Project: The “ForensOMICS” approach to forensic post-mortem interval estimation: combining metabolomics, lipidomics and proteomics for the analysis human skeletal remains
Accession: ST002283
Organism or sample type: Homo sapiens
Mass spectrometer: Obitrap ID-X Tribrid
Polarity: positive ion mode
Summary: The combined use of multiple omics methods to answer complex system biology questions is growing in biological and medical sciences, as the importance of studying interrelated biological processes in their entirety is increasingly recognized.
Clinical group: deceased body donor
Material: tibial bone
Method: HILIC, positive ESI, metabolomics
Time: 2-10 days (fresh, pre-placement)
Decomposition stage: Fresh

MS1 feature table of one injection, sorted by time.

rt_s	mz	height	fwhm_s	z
135	111.091	6.9e4	9	-
136	257.098	2.9e5	3	-
136	348.252	1.7e5	4	-
136	156.065	1.6e5	3	-
136	225.122	1.5e5	5	-
136	327.007	1.3e5	3	-
136	139.086	1.2e5	5	-
136	329.004	1.2e5	9	-
136	245.135	1.1e5	3	-
136	114.054	8.9e4	3	-
136	251.184	7.9e4	22	-
136	358.242	2.5e5	5	-
136	144.065	2.2e5	5	-
136	286.309	1.2e5	3	-
136	580.427	9.5e4	11	-
136	852.081	8.0e4	6	-
136	630.768	7.3e4	8	-
136	296.123	6.3e4	5	-
137	624.453	3.1e5	3	-
137	732.508	2.6e5	4	2
137	402.269	1.8e5	4	-
137	528.404	1.6e5	4	-
137	185.091	1.6e5	6	-
137	573.730	1.5e5	5	3
137	201.109	1.5e5	3	-
137	588.405	1.5e5	6	-
137	327.200	1.4e5	11	-
137	194.117	1.2e5	13	-
137	478.974	1.2e5	3	-
137	638.970	1.1e5	2	-
137	394.351	9.2e4	10	-
137	873.591	8.5e4	4	-
137	117.102	8.4e4	3	-
137	674.968	8.1e4	5	-
137	197.128	7.8e4	10	-
137	489.313	7.3e4	5	-
138	754.520	2.9e5	5	2
138	520.312	2.4e5	5	1
138	602.440	1.6e5	3	-
138	318.278	1.2e5	3	-
138	920.685	1.2e5	32	1
138	718.492	1.2e5	5	2
138	709.944	1.1e5	8	-
138	200.102	9.0e4	4	-
138	511.325	8.1e4	8	-
138	757.033	7.5e4	18	-
138	536.401	6.7e4	12	-
138	258.278	3.3e5	4	1
138	446.295	1.2e5	4	-
140	310.136	5.7e4	6	-
140	594.443	2.7e5	8	-
140	628.437	2.5e5	6	-
140	356.351	2.3e5	6	1
140	798.546	2.2e5	3	2
140	776.534	2.2e5	4	2
140	215.102	2.0e5	5	-
140	772.612	1.9e5	2	-
140	621.390	1.8e5	4	-
140	252.158	1.7e5	2	-
140	740.505	1.6e5	2	2
140	992.742	1.6e5	9	1
140	643.906	1.5e5	3	-
140	672.464	1.5e5	6	-
140	876.658	1.4e5	12	1
140	226.118	1.3e5	5	-
140	821.062	1.3e5	3	-
140	753.470	1.3e5	3	2
140	749.035	1.3e5	7	-
140	577.364	1.3e5	10	-
140	199.107	1.2e5	8	-
140	288.154	1.2e5	4	-
140	660.983	1.2e5	3	-
140	762.518	1.2e5	3	2
140	514.388	1.1e5	3	-
140	905.693	1.1e5	34	-
140	700.555	1.1e5	6	-
140	797.495	1.0e5	4	-
140	596.507	1.0e5	8	-
140	319.164	1.0e5	4	-
140	401.261	9.9e4	4	-
140	508.992	9.9e4	2	-
140	112.075	9.3e4	5	-
140	779.045	9.1e4	2	-
140	817.641	8.8e4	8	-
140	599.879	8.8e4	6	-
140	895.604	8.7e4	5	-
140	309.226	8.3e4	8	-
140	612.502	8.2e4	11	-
140	617.755	8.2e4	4	-
140	675.471	8.1e4	8	-
140	512.414	7.7e4	6	-
140	149.070	7.7e4	7	-
140	267.179	7.4e4	7	-
140	326.231	7.2e4	7	-
140	468.388	7.1e4	22	-
140	258.144	7.0e4	5	-
140	384.295	6.9e4	17	-
140	301.163	6.7e4	5	-
140	135.055	6.6e4	6	-
140	237.084	6.6e4	5	-
